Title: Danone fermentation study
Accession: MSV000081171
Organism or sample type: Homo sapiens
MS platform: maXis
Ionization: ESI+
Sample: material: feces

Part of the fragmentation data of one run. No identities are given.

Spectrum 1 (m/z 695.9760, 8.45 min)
87.0441; 87 / 200.1172; 16 / 203.1303; 15 / 216.9193; 15 / 226.9512; 35 /
229.1386; 21 / 258.1633; 40 / 371.2434; 17 / 420.8826; 15 / 475.2982; 18 /
675.4453; 42 / 675.9501; 18 / 693.4553; 18 / 695.9781; 100

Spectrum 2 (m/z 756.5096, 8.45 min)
117.0911; 9 / 156.0877; 6 / 186.9182; 6 / 226.9500; 9 / 263.1721; 6 /
337.1038; 7 / 360.2523; 7 / 394.8172; 5 / 488.8738; 7 / 676.1738; 5 /
726.1810; 5 / 753.5380; 8 / 754.8461; 5 / 756.5161; 100

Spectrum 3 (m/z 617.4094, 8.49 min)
99.0794; 6 / 157.1232; 7 / 176.1376; 6 / 267.1611; 6 / 337.1003; 9 /
344.8702; 7 / 565.8807; 6 / 582.4072; 6 / 594.3959; 6 / 594.9128; 5 /
614.4001; 5 / 615.4135; 6 / 615.5795; 12 / 617.4075; 100

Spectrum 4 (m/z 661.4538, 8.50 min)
157.1282; 5 / 226.9398; 6 / 252.8745; 8 / 268.8364; 6 / 388.8498; 6 /
393.8583; 6 / 430.9182; 5 / 496.3216; 5 / 639.6426; 5 / 640.4274; 6 /
643.3957; 5 / 659.4581; 6 / 659.7626; 5 / 661.4551; 100

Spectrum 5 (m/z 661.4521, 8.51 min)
101.0979; 4 / 124.0163; 4 / 158.9626; 6 / 184.8903; 6 / 200.1188; 4 /
216.9388; 4 / 229.0105; 4 / 252.8781; 4 / 253.8764; 4 / 293.1985; 7 /
657.9386; 7 / 659.4492; 4 / 659.4872; 8 / 661.4497; 100

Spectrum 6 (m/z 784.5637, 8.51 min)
117.0937; 21 / 175.1339; 32 / 184.8859; 18 / 226.9551; 24 / 233.1712; 14 /
273.1849; 13 / 320.8535; 19 / 715.0779; 16 / 737.5063; 16 / 777.5538; 15 /
781.5261; 19 / 781.6067; 15 / 782.4588; 15 / 784.5632; 100

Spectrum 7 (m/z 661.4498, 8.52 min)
81.0644; 2 / 90.9768; 3 / 158.1190; 2 / 158.9626; 3 / 206.1354; 2 /
233.0784; 3 / 251.1547; 2 / 252.8749; 2 / 293.1805; 2 / 495.2707; 2 /
590.7773; 2 / 591.8043; 2 / 659.4800; 5 / 661.4536; 100

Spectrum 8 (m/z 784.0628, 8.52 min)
90.9765; 17 / 117.0927; 46 / 157.1224; 25 / 184.8860; 23 / 213.1124; 19 /
226.9592; 18 / 320.8703; 17 / 337.1047; 19 / 563.3761; 25 / 679.4775; 31 /
698.9449; 17 / 719.8525; 17 / 780.5092; 39 / 784.0569; 100

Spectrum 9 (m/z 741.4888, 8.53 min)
117.0920; 37 / 331.2137; 27 / 380.2484; 31 / 438.8000; 25 / 447.2978; 26 /
467.3043; 35 / 505.3300; 35 / 506.3449; 27 / 525.3558; 43 / 563.3681; 25 /
583.3831; 28 / 584.3993; 29 / 737.5078; 33 / 741.4875; 100

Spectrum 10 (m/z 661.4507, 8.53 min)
81.0326; 3 / 177.1181; 2 / 184.8844; 3 / 226.9499; 3 / 233.0783; 3 /
252.8741; 4 / 264.1812; 3 / 388.8535; 3 / 429.2776; 4 / 456.8404; 3 /
658.5101; 4 / 659.4745; 3 / 659.5273; 2 / 661.4516; 100

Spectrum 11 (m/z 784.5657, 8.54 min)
90.9770; 24 / 117.0895; 30 / 186.1254; 19 / 226.9478; 36 / 273.1817; 30 /
291.2197; 20 / 302.2117; 20 / 331.2091; 21 / 389.2577; 25 / 445.2821; 23 /
447.2908; 21 / 558.1002; 27 / 563.3723; 25 / 784.5689; 100

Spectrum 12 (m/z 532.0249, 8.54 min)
90.9756; 12 / 120.9854; 9 / 135.0106; 11 / 155.0681; 11 / 175.1367; 11 /
221.1551; 10 / 226.9535; 57 / 256.9775; 11 / 313.2149; 9 / 341.0026; 9 /
358.0209; 10 / 530.3070; 10 / 530.3546; 16 / 532.0200; 100

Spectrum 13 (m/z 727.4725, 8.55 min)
87.0447; 7 / 99.0816; 2 / 117.0909; 2 / 184.8890; 2 / 226.9527; 4 /
273.1829; 2 / 592.8175; 2 / 685.4407; 2 / 704.4996; 2 / 704.9710; 2 /
724.9971; 11 / 725.1603; 3 / 725.5042; 9 / 727.4734; 100

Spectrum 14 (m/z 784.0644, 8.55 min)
117.0908; 46 / 198.1235; 14 / 226.9500; 35 / 244.1622; 13 / 337.1071; 15 /
389.2499; 16 / 397.8359; 13 / 447.2971; 13 / 505.3360; 12 / 619.3981; 13 /
621.4165; 13 / 781.5536; 14 / 782.5280; 12 / 784.0642; 100

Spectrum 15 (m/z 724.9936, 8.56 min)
87.0442; 55 / 174.9023; 14 / 226.9483; 38 / 344.7926; 17 / 675.4651; 15 /
675.9415; 18 / 676.4535; 14 / 697.2233; 15 / 704.4545; 33 / 704.9756; 39 /
721.5211; 34 / 722.5262; 16 / 723.0414; 22 / 724.9941; 100

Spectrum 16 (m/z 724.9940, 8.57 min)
87.0445; 100 / 117.0920; 17 / 184.8853; 22 / 226.9498; 35 / 258.1615; 17 /
261.1722; 18 / 524.8296; 16 / 533.3339; 18 / 649.4159; 17 / 704.4719; 35 /
704.9789; 27 / 705.4667; 26 / 723.4761; 27 / 724.9993; 76

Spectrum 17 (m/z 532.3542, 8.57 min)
90.9757; 14 / 158.9612; 9 / 207.1012; 5 / 226.9509; 39 / 243.9425; 6 /
327.9192; 6 / 329.2500; 8 / 338.1304; 6 / 466.3589; 6 / 468.2149; 8 /
512.7401; 9 / 529.4082; 5 / 530.3472; 11 / 532.3594; 100

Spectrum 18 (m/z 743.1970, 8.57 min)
81.0315; 28 / 175.1371; 16 / 226.9487; 24 / 305.8693; 22 / 313.2002; 18 /
342.2170; 18 / 380.2536; 18 / 505.3324; 17 / 525.8444; 17 / 554.3714; 26 /
621.4217; 24 / 737.5132; 25 / 741.4900; 100 / 743.1921; 56

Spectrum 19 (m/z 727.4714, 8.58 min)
87.0442; 4 / 117.0891; 1 / 203.1230; 1 / 226.9513; 2 / 252.8819; 1 /
320.8600; 1 / 675.4532; 2 / 704.4762; 1 / 704.9640; 2 / 705.4802; 1 /
724.9944; 12 / 725.4994; 9 / 725.7509; 1 / 727.4724; 100

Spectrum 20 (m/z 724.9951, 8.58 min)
87.0440; 100 / 88.0464; 14 / 117.0929; 16 / 175.1277; 16 / 233.1725; 13 /
252.8752; 20 / 287.1820; 14 / 422.8768; 14 / 675.9449; 15 / 685.4425; 13 /
704.4846; 35 / 704.9722; 31 / 721.4896; 14 / 724.9973; 70

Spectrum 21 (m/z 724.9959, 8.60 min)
87.0429; 65 / 190.9345; 22 / 203.1273; 44 / 226.9538; 21 / 229.1414; 33 /
258.1605; 24 / 337.0990; 22 / 537.2521; 30 / 675.4442; 26 / 681.4666; 20 /
704.4719; 74 / 704.9770; 46 / 705.4702; 45 / 724.9989; 100

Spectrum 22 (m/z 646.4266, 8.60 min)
117.9719; 6 / 157.1259; 7 / 177.1158; 6 / 184.8866; 8 / 206.1289; 6 /
226.9453; 11 / 235.1598; 9 / 337.1043; 17 / 446.9112; 6 / 603.3943; 7 /
623.4328; 9 / 643.9449; 7 / 644.4374; 13 / 646.4274; 100

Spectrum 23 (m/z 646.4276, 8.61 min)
81.0326; 6 / 99.0801; 7 / 157.1252; 5 / 226.9496; 6 / 264.1827; 6 /
273.2041; 4 / 337.1051; 24 / 487.3221; 4 / 623.9263; 6 / 642.9343; 4 /
643.9479; 11 / 644.4250; 4 / 644.7734; 4 / 646.4293; 100

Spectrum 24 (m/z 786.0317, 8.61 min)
117.0913; 9 / 213.1118; 6 / 226.9541; 8 / 313.1989; 6 / 365.1382; 16 /
389.2482; 6 / 447.2945; 6 / 563.4005; 6 / 621.4129; 7 / 782.8875; 6 /
783.5281; 7 / 783.6004; 7 / 784.0603; 27 / 786.0329; 100

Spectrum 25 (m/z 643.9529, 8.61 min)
87.0471; 25 / 157.1193; 46 / 184.8923; 24 / 226.9474; 25 / 254.9000; 26 /
256.1201; 25 / 329.1957; 29 / 437.8747; 24 / 623.4364; 48 / 640.4133; 100 /
640.9078; 72 / 641.4106; 75 / 641.9362; 35 / 643.9572; 50

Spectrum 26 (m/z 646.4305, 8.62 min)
81.0320; 3 / 158.9663; 3 / 184.8914; 4 / 215.1599; 4 / 226.9542; 3 /
235.1593; 4 / 322.2266; 3 / 337.1012; 18 / 338.1097; 3 / 365.1460; 3 /
507.3475; 2 / 643.9443; 8 / 644.4517; 6 / 646.4273; 100

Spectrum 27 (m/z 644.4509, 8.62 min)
128.9498; 33 / 205.1124; 31 / 226.9527; 29 / 352.8048; 47 / 365.1322; 47 /
395.7798; 38 / 532.8876; 33 / 640.9222; 65 / 641.4100; 85 / 641.4422; 100 /
641.9711; 55 / 642.0298; 33 / 642.4948; 36 / 644.4551; 55

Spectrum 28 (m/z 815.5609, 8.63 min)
87.0463; 9 / 158.9652; 18 / 184.8872; 10 / 544.9426; 10 / 643.9225; 10 /
728.4874; 16 / 728.9988; 10 / 786.5516; 30 / 787.0572; 10 / 791.5422; 9 /
808.9519; 12 / 812.0648; 13 / 813.0724; 9 / 815.5587; 100

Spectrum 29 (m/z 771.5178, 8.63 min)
117.0921; 17 / 175.1303; 19 / 186.1253; 26 / 226.9507; 66 / 430.9201; 22 /
563.3813; 15 / 744.8389; 38 / 744.9778; 17 / 745.1843; 97 / 745.3053; 19 /
745.5148; 66 / 745.8499; 28 / 746.1757; 23 / 771.5211; 100

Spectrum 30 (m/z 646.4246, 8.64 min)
81.0313; 4 / 99.0786; 3 / 226.9521; 3 / 233.1792; 3 / 293.2092; 3 /
311.9120; 2 / 337.1021; 13 / 566.8770; 2 / 611.8990; 3 / 642.7876; 2 /
643.5246; 2 / 643.9484; 9 / 644.4562; 6 / 646.4310; 100

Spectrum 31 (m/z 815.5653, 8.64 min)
184.8878; 5 / 226.9499; 14 / 505.3293; 7 / 679.4747; 4 / 745.1788; 8 /
786.5378; 9 / 787.0505; 7 / 795.2141; 5 / 805.6353; 5 / 806.3469; 5 /
813.0888; 7 / 813.5247; 6 / 813.5925; 9 / 815.5580; 100

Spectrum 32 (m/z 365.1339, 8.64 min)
90.9752; 7 / 158.9639; 8 / 163.0076; 2 / 184.8899; 2 / 187.1087; 2 /
226.9516; 10 / 228.9556; 2 / 239.0386; 2 / 243.0991; 3 / 252.8660; 3 /
320.8680; 2 / 363.2402; 4 / 363.4431; 2 / 365.1368; 100

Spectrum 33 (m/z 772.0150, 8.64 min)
81.0309; 28 / 115.0790; 26 / 184.8883; 16 / 226.9482; 100 / 242.8522; 16 /
362.9275; 24 / 430.9118; 43 / 498.8922; 17 / 744.8532; 22 / 745.1905; 33 /
745.5096; 53 / 745.8523; 33 / 768.5335; 18 / 769.5427; 17

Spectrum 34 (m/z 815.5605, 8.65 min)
90.9748; 3 / 117.0901; 5 / 157.1204; 4 / 226.9506; 8 / 302.2063; 5 /
389.2551; 3 / 733.4911; 2 / 786.5474; 4 / 787.0571; 3 / 787.5351; 3 /
812.5369; 4 / 813.0946; 4 / 813.5716; 6 / 815.5634; 100

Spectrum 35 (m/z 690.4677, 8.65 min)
81.0721; 7 / 87.0471; 12 / 122.9858; 7 / 135.0008; 6 / 226.9273; 6 /
226.9532; 17 / 352.0843; 9 / 352.9096; 14 / 362.9191; 8 / 488.8577; 6 /
670.4659; 6 / 686.8012; 7 / 688.0099; 11 / 690.4725; 100

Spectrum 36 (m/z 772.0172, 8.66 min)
158.9640; 29 / 184.8905; 18 / 226.9525; 55 / 273.1895; 17 / 291.2074; 10 /
362.9268; 24 / 566.8923; 14 / 621.4106; 10 / 745.5230; 29 / 746.1781; 12 /
769.1837; 13 / 770.0210; 12 / 770.5093; 72 / 772.0215; 100

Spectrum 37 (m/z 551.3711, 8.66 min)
89.0531; 10 / 117.0898; 12 / 185.8883; 9 / 233.1749; 10 / 284.8056; 9 /
310.2826; 12 / 337.1041; 9 / 434.8206; 9 / 507.3495; 9 / 529.6302; 9 /
549.3302; 18 / 549.4050; 13 / 549.4714; 10 / 551.3719; 100

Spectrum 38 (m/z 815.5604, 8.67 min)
117.0918; 3 / 184.8883; 2 / 186.1245; 3 / 216.9217; 2 / 226.9474; 5 /
233.1714; 2 / 252.8761; 2 / 273.1882; 2 / 291.2122; 2 / 362.9399; 2 /
786.5332; 2 / 813.0884; 4 / 813.5880; 5 / 815.5623; 100

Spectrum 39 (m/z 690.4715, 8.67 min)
87.0453; 4 / 117.0907; 6 / 145.0843; 4 / 157.1203; 5 / 208.9161; 5 /
226.9511; 10 / 284.8155; 4 / 456.8446; 5 / 488.8677; 4 / 556.7519; 4 /
556.8492; 4 / 688.0200; 5 / 688.4969; 5 / 690.4728; 100

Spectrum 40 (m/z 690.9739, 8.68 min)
87.0434; 3 / 117.0762; 3 / 175.1297; 4 / 216.9253; 4 / 226.9493; 5 /
337.1026; 4 / 352.8932; 4 / 354.9075; 4 / 362.9507; 4 / 420.8991; 10 /
687.9942; 5 / 688.5000; 5 / 689.4439; 5 / 690.9720; 100

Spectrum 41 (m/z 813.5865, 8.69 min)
117.0891; 47 / 184.8890; 33 / 200.1160; 27 / 226.9501; 100 / 302.2076; 33 /
389.2546; 40 / 430.2976; 27 / 467.7918; 26 / 494.8716; 28 / 795.5413; 30 /
808.2687; 29 / 809.6052; 27 / 811.5530; 36 / 813.5945; 66

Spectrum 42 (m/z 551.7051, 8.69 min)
94.0677; 6 / 238.8983; 5 / 287.1414; 5 / 328.8631; 5 / 347.8872; 5 /
375.2041; 5 / 418.7822; 5 / 427.2766; 5 / 448.2988; 5 / 463.2028; 5 /
546.5063; 6 / 549.4075; 7 / 550.0833; 5 / 551.7077; 100

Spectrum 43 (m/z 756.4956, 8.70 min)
87.0458; 5 / 158.9623; 2 / 226.9514; 6 / 258.1608; 2 / 337.1048; 12 /
338.0992; 2 / 457.2791; 2 / 733.4996; 5 / 733.9990; 4 / 754.0178; 10 /
754.1658; 2 / 754.5197; 11 / 754.8535; 3 / 756.4952; 100

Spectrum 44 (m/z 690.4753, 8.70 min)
157.1248; 3 / 158.9643; 5 / 206.1426; 5 / 216.9222; 4 / 226.9510; 8 /
235.1651; 4 / 293.2026; 4 / 322.2383; 4 / 352.9025; 3 / 488.7713; 4 /
669.4667; 3 / 687.5414; 3 / 688.0055; 6 / 690.4724; 100

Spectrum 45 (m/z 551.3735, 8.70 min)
99.0801; 9 / 184.8846; 18 / 268.2902; 8 / 281.2619; 9 / 293.9982; 15 /
298.3547; 13 / 299.3544; 17 / 343.2206; 8 / 346.7899; 8 / 378.8334; 10 /
409.2821; 8 / 412.8505; 8 / 549.5742; 11 / 551.3735; 100

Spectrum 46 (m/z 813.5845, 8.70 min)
81.0317; 19 / 117.0922; 20 / 184.8887; 30 / 226.9487; 41 / 233.1859; 18 /
244.1695; 30 / 302.8206; 18 / 320.8628; 22 / 448.3024; 20 / 679.4627; 18 /
810.5148; 18 / 811.5681; 21 / 812.0721; 21 / 813.5821; 100

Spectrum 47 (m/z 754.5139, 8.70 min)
87.0447; 100 / 216.9221; 24 / 226.9618; 27 / 229.1483; 18 / 243.9403; 17 /
337.1047; 89 / 338.1064; 25 / 417.2406; 16 / 420.8931; 19 / 733.4944; 56 /
734.4969; 17 / 735.0025; 17 / 751.4978; 30 / 754.5151; 87

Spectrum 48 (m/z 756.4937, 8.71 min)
81.0297; 1 / 87.0442; 2 / 226.9541; 1 / 337.1071; 5 / 338.1129; 1 /
704.5042; 1 / 733.4858; 3 / 733.9987; 2 / 734.4926; 1 / 753.5018; 1 /
754.0173; 9 / 754.5171; 10 / 754.8391; 1 / 756.4953; 100

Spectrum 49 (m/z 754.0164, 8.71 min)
87.0446; 80 / 163.1077; 20 / 337.1052; 56 / 357.1822; 19 / 704.9625; 33 /
705.4820; 23 / 710.4752; 18 / 710.9990; 20 / 733.4911; 81 / 733.9883; 30 /
734.5010; 37 / 746.6221; 22 / 751.5274; 18 / 754.0197; 100

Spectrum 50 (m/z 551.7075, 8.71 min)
99.0819; 3 / 184.8905; 5 / 208.9449; 3 / 217.0945; 3 / 243.8512; 4 /
298.3412; 7 / 305.8596; 9 / 429.2806; 4 / 462.8010; 4 / 467.7712; 3 /
504.2749; 5 / 518.8610; 4 / 534.3483; 3 / 551.7051; 100

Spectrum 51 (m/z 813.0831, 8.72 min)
117.0888; 37 / 175.1250; 19 / 226.9452; 17 / 228.1355; 19 / 252.8736; 18 /
320.8646; 21 / 447.2883; 25 / 621.4242; 19 / 786.5503; 19 / 805.5822; 29 /
809.2077; 25 / 810.6190; 22 / 811.5714; 17 / 813.0798; 100

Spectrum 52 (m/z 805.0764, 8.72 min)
117.0914; 48 / 158.9663; 21 / 175.1350; 31 / 186.1305; 34 / 226.9516; 100 /
233.1732; 27 / 244.1624; 28 / 302.2082; 35 / 362.9250; 28 / 476.3563; 19 /
563.3882; 21 / 745.1843; 20 / 745.8485; 22 / 802.5432; 26

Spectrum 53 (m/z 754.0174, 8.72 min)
81.0310; 10 / 87.0443; 28 / 200.1218; 12 / 216.9243; 10 / 337.1018; 39 /
338.1016; 6 / 733.4990; 31 / 734.0048; 25 / 734.4893; 10 / 750.4960; 8 /
750.8304; 8 / 751.4866; 7 / 751.5364; 7 / 754.0173; 100

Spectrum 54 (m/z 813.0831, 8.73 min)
117.0935; 39 / 175.1375; 17 / 226.9533; 26 / 244.1680; 15 / 313.2028; 23 /
331.2130; 16 / 447.2898; 26 / 505.3321; 15 / 677.4557; 18 / 737.4993; 18 /
764.5063; 18 / 806.0833; 21 / 807.2993; 22 / 813.0779; 100

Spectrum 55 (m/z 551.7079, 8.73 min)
81.0263; 3 / 88.0490; 3 / 117.0889; 3 / 120.9849; 3 / 184.8883; 4 /
216.9334; 3 / 298.3516; 5 / 302.7133; 4 / 305.8674; 3 / 331.2313; 3 /
371.2439; 3 / 378.1975; 3 / 510.4139; 3 / 551.7060; 100

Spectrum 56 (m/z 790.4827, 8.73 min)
117.0906; 24 / 184.8887; 21 / 216.9295; 22 / 226.9482; 29 / 320.8658; 19 /
745.1763; 22 / 756.4877; 100 / 756.9962; 69 / 757.5000; 27 / 764.1898; 26 /
786.5406; 57 / 787.0500; 84 / 787.5389; 39 / 788.0479; 19

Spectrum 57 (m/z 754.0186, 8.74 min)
81.0350; 8 / 87.0444; 55 / 226.9514; 8 / 229.1412; 17 / 258.1585; 10 /
337.1048; 56 / 374.2497; 10 / 733.4870; 30 / 733.9904; 24 / 750.4960; 14 /
750.9860; 8 / 751.5106; 10 / 752.0493; 9 / 754.0140; 100

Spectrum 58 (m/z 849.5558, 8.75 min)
166.9538; 8 / 184.8952; 9 / 226.9521; 24 / 313.1989; 8 / 346.7884; 8 /
782.8458; 10 / 805.5177; 8 / 808.0358; 13 / 814.5659; 21 / 815.5605; 100 /
816.0644; 99 / 816.5665; 74 / 817.0729; 24 / 849.5679; 17

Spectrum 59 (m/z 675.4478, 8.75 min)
81.0290; 6 / 184.8912; 9 / 216.9216; 4 / 235.1649; 5 / 336.9284; 6 /
337.1066; 8 / 351.7484; 4 / 365.1382; 21 / 414.7770; 4 / 587.7908; 4 /
625.5064; 4 / 672.9760; 14 / 673.4545; 17 / 675.4491; 100

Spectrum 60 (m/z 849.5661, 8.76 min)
158.9674; 9 / 184.8904; 14 / 226.9512; 19 / 227.9525; 8 / 362.9335; 7 /
510.8907; 6 / 805.5305; 6 / 814.5397; 6 / 815.0562; 20 / 815.5600; 100 /
816.0662; 71 / 816.5620; 57 / 817.0667; 15 / 846.5770; 9
